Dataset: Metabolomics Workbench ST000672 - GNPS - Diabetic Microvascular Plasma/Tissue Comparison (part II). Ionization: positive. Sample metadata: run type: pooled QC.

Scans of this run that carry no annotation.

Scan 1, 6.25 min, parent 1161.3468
(184.0731,11)
(758.5699,61)
(759.5697,16)
(780.5436,10)
(781.5493,9)
(782.5658,100)
(783.5680,19)
(804.5513,6)
(805.5529,5)
(806.5643,9)
(1161.3339,10)

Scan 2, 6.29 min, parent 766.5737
(184.0726,24)
(625.5122,17)
(758.5663,100)
(766.5674,63)

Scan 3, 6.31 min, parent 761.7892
(184.0736,100)
(185.0766,50)
(186.0780,39)
(187.0806,6)
(759.1396,9)

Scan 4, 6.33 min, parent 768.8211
(184.0735,100)
(185.0771,9)
(579.5329,24)
(599.5010,4)
(627.5234,15)
(758.5685,41)
(759.5674,95)
(760.5716,95)
(761.5758,43)
(762.5769,5)

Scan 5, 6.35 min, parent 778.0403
(184.0737,22)
(419.2509,2)
(478.3302,13)
(479.3308,5)
(502.3302,13)
(503.3299,5)
(575.4975,3)
(575.5173,2)
(576.5043,5)
(579.5163,2)
(579.5352,6)
(579.5573,2)
(637.5181,6)
(649.9226,6)
(664.2711,3)
(737.4285,2)
(776.0893,3)
(778.0429,100)

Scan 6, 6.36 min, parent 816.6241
(184.0730,25)
(758.5661,100)
(808.5772,23)

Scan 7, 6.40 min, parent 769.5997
(184.0729,22)
(185.0752,2)
(186.0770,1)
(580.5342,1)
(597.4822,3)
(626.5212,3)
(628.5246,12)
(721.4868,1)
(758.5625,12)
(759.5648,2)
(769.5883,100)

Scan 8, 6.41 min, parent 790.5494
(184.0733,100)
(550.3257,5)
(605.5478,27)
(649.5165,87)
(788.0466,5)

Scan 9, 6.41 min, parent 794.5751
(184.0728,20)
(185.0757,3)
(186.0769,1)
(625.5056,1)
(653.5462,7)
(758.5604,2)
(780.5453,3)
(781.5435,1)
(782.5587,1)
(782.5874,1)
(784.5791,7)
(785.5801,16)
(786.5838,13)
(787.5877,4)
(794.5847,100)

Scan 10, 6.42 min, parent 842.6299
(184.0722,18)
(759.5679,5)
(784.5800,100)
(842.6216,61)

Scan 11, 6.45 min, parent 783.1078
(184.0733,100)
(185.0759,12)

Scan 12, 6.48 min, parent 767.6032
(184.0727,59)
(185.0759,9)
(339.2893,5)
(340.2924,5)
(625.5146,9)
(626.5204,100)

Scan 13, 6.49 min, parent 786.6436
(124.9996,9)
(184.0724,100)
(185.0750,56)
(186.0768,31)
(784.0801,15)

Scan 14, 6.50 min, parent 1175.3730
(184.0728,13)
(758.5632,32)
(759.5612,13)
(760.5714,6)
(772.5809,5)
(780.5687,7)
(781.5461,8)
(782.5614,19)
(782.5935,4)
(783.5539,5)
(784.5826,100)
(785.5876,44)
(786.5930,8)
(806.5688,20)
(807.5546,10)
(807.5979,6)
(808.5834,46)
(809.5842,5)

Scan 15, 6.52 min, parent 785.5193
(86.0974,4)
(124.9992,11)
(184.0719,100)
(184.9602,6)
(185.0741,37)
(783.0817,19)

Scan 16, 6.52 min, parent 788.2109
(184.0726,100)
(185.0757,41)
(186.0770,35)
(187.0788,10)
(772.5905,5)
(784.5797,5)
(785.5840,18)

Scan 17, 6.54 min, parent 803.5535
(184.0730,6)
(478.3294,8)
(502.3246,3)
(504.3375,2)
(528.2694,1)
(528.3392,11)
(529.3485,1)
(601.5187,5)
(662.9296,1)
(675.4426,4)
(690.2702,1)
(763.4580,3)
(782.5687,4)
(784.5476,1)
(784.5757,7)
(785.5861,3)
(800.9978,1)
(803.5573,100)

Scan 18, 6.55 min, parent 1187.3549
(184.0730,15)
(747.4663,4)
(747.4910,7)
(772.5590,5)
(772.5832,10)
(782.5740,7)
(784.5859,97)
(785.5917,18)
(786.6067,4)
(806.5660,100)
(807.5677,17)
(808.5833,11)
(809.5750,15)
(830.5696,5)
(834.6101,6)
(1187.3481,100)

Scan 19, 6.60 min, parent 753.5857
(570.5198,15)
(610.5389,1)
(612.5168,1)
(612.5411,4)
(694.5120,22)
(753.5815,100)

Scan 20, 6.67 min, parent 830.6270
(184.0728,34)
(647.5025,10)
(743.5744,32)
(771.4867,15)
(772.5807,100)

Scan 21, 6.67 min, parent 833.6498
(184.0730,38)
(185.0764,3)
(649.5149,2)
(650.5194,12)
(734.5670,8)
(746.5539,2)
(760.5803,3)
(773.5101,2)
(774.5056,11)
(833.6428,100)

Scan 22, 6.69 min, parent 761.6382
(86.0987,4)
(125.0009,12)
(184.0737,100)
(184.9631,5)
(185.0760,42)
(759.1599,16)

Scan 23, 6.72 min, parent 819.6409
(184.0735,100)
(185.0770,13)
(760.5822,7)
(761.5878,74)
(817.0039,5)

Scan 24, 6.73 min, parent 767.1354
(184.0725,100)
(185.0750,11)
(626.5195,17)

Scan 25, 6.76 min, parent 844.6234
(184.0723,18)
(760.5764,2)
(761.5846,20)
(786.5988,6)
(844.6173,100)

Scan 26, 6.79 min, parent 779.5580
(184.0729,5)
(478.3281,11)
(504.3424,14)
(505.3498,1)
(577.4949,2)
(577.5208,3)
(596.5313,3)
(607.5494,2)
(638.5513,8)
(651.4335,3)
(666.2805,2)
(720.5154,2)
(739.4531,1)
(760.5882,13)
(761.5776,1)
(772.4949,2)
(777.0646,2)
(779.5586,100)

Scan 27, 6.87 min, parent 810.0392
(124.9997,7)
(184.0727,100)
(524.3691,4)
(808.0088,14)

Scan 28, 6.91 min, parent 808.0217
(184.0732,39)
(185.0781,5)
(603.5314,4)
(625.5146,13)
(749.5041,15)
(786.6034,56)
(787.5982,100)
(788.5999,37)

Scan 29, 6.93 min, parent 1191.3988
(184.0735,8)
(786.5978,100)
(787.5995,27)
(788.6041,6)
(808.5803,20)
(809.5844,17)
(810.5927,53)
(811.6082,8)

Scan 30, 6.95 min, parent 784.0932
(184.0729,100)
(185.0754,5)

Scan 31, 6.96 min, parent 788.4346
(125.0001,7)
(184.0729,100)
(185.0757,52)
(186.0775,27)
(786.0879,14)

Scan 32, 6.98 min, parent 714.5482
(280.2985,4)
(325.2718,4)
(337.2736,100)
(339.2859,5)
(378.2755,58)
(460.2752,6)
(551.4976,9)
(573.5226,29)

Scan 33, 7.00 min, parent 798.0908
(184.0728,100)
(185.0758,10)
(625.5142,5)
(626.5226,4)
(749.5038,8)
(750.5066,6)
(786.5942,46)
(787.5989,46)
(788.6038,6)
(798.0863,13)

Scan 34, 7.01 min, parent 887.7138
(184.0728,12)
(786.5973,100)
(787.6022,12)
(788.6114,5)
(887.7071,7)

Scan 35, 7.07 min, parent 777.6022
(184.0728,45)
(185.0763,13)
(186.0770,12)
(294.3140,4)
(307.2997,4)
(308.3035,4)
(385.2708,86)
(386.2758,100)
(387.2867,14)
(388.2931,18)
(390.2752,10)
(391.2771,8)
(392.2911,43)
(393.2960,35)
(509.2858,5)
(636.5385,66)
(759.5513,11)

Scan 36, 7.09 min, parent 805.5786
(184.0719,6)
(185.0783,1)
(502.3260,8)
(506.3619,6)
(603.5136,1)
(603.5386,1)
(663.4273,2)
(663.4484,1)
(663.9540,1)
(664.5753,1)
(718.5768,3)
(746.5200,4)
(747.6088,4)
(765.4521,1)
(782.5790,1)
(786.6031,3)
(803.0040,1)
(805.5681,100)

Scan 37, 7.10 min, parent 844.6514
(184.0727,15)
(786.5977,100)

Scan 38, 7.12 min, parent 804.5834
(184.0722,22)
(185.0751,2)
(186.0747,2)
(387.2807,2)
(418.3051,2)
(621.4674,3)
(621.4767,2)
(663.5451,2)
(663.5735,5)
(663.6052,3)
(745.4901,5)
(746.5998,41)
(761.5875,4)
(774.5941,3)
(774.6301,3)
(775.5397,4)
(796.5765,7)
(804.5735,100)

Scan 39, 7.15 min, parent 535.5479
(252.2670,8)
(253.2717,9)
(264.2682,96)
(265.2713,100)
(282.2786,13)
(283.2823,16)
(505.5170,6)
(517.5162,22)

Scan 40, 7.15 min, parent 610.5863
(311.2580,4)
(312.2639,11)
(313.2673,6)
(338.2779,11)
(339.2827,6)
(573.4819,5)
(575.4934,100)
(593.5070,13)

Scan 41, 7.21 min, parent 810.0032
(184.0732,100)

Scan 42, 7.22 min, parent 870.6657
(184.0731,12)
(812.6153,100)
(870.6605,22)

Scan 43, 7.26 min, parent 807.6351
(184.0721,8)
(185.0752,1)
(579.5370,2)
(624.5679,11)
(720.5555,2)
(748.5551,21)
(786.6000,1)
(807.6279,100)

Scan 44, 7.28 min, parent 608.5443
(261.2211,5)
(311.2578,5)
(313.2736,27)
(335.2573,14)
(337.2730,5)
(573.4860,100)
(591.4954,20)

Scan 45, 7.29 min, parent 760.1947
(184.0735,100)
(185.0764,12)

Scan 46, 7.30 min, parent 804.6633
(184.0738,28)
(389.3069,7)
(415.3201,5)
(579.5337,6)
(580.5384,17)
(663.5654,29)
(745.4763,4)
(746.6042,100)

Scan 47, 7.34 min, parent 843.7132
(184.0734,21)
(785.6499,100)

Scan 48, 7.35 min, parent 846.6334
(184.0733,19)
(661.6116,3)
(788.6120,59)
(846.6352,100)

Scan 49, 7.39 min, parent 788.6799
(125.0008,10)
(184.0737,100)
(184.9626,4)
(185.0754,4)
(524.3710,6)
(786.1017,16)

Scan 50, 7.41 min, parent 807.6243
(184.0725,6)
(185.0753,1)
(504.3387,1)
(506.3606,1)
(624.5671,10)
(666.5866,1)
(748.5567,19)
(807.6260,100)

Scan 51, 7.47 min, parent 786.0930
(184.0733,100)
(185.0759,4)

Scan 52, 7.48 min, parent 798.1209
(184.0733,100)
(185.0756,11)
(788.6142,18)
(789.6198,17)
(790.6210,9)

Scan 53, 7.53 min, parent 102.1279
(58.0685,3)
(60.0478,53)
(60.0842,34)
(74.0987,2)
(102.1295,100)

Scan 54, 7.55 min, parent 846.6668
(184.0732,16)
(788.6140,100)

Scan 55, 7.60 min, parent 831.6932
(184.0730,27)
(773.6496,18)
(831.6930,100)

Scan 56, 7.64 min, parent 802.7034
(184.0732,100)
(185.0765,20)
(186.0777,14)
(604.5991,9)
(622.6113,41)
(640.6206,79)
(759.5300,4)
(784.6589,32)

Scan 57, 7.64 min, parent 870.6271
(184.0743,6)
(687.5670,5)
(811.5612,19)
(812.6108,41)
(870.6336,100)

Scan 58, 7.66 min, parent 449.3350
(59.0635,62)
(59.0837,8)
(162.9421,4)
(162.9523,4)
(262.2440,7)
(262.2595,4)
(350.3445,4)
(392.3143,3)
(402.1599,3)
(410.3032,11)
(419.3138,62)
(419.8060,8)
(449.3379,100)

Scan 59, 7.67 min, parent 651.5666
(59.0634,22)
(91.0551,2)
(328.2873,5)
(339.2795,1)
(355.2894,4)
(356.2865,2)
(356.3031,3)
(370.3499,7)
(434.3193,3)
(621.4137,5)
(651.5602,100)

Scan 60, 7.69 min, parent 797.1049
(184.0737,100)
(185.0768,5)
(262.2524,6)
(613.5740,7)
(616.5963,9)
(617.6013,5)
(737.5712,8)
(778.6372,7)
(778.6647,11)
(779.6593,10)
